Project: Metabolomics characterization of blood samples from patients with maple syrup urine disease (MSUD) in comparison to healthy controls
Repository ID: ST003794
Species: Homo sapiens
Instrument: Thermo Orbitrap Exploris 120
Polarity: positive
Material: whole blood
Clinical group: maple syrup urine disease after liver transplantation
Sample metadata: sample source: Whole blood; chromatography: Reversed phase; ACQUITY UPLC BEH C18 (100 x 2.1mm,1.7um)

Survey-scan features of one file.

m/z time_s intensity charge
168.1576 210 1.3e5 -
188.9576 211 1.8e5 -
202.0777 211 1.7e6 -
143.1543 211 4.8e5 1
88.0758 211 2.9e5 -
139.1231 211 2.0e5 -
88.1123 212 1.3e6 -
167.1543 212 1.3e6 -
229.1410 212 9.2e5 -
116.1072 212 5.0e5 -
273.1673 212 4.3e5 -
141.1387 212 3.1e5 -
144.1383 212 1.2e5 -
72.0807 212 1.7e5 -
215.1254 212 3.1e5 1
265.1771 213 4.2e5 -
122.0966 213 1.5e5 -
210.1965 213 1.6e5 -
232.9855 213 1.3e5 -
202.0777 214 1.6e6 -
158.9641 214 9.5e5 -
795.0691 214 1.2e5 -
108.0810 214 2.0e5 -
113.1075 214 1.4e5 -
242.9255 215 3.7e5 -
272.1506 215 1.5e5 -
362.9264 215 5.5e5 1
425.2147 215 4.5e5 -
294.9389 215 4.0e5 -
326.8768 215 2.5e5 -
240.1806 215 1.9e5 -
194.1176 215 1.4e5 -
165.1135 216 5.0e5 -
430.9138 216 3.9e5 -
114.0915 216 2.9e5 -
158.0964 216 2.6e5 -
498.9014 216 1.9e5 -
795.5743 216 1.7e5 -
782.0617 216 1.7e5 -
794.0612 216 1.5e5 2
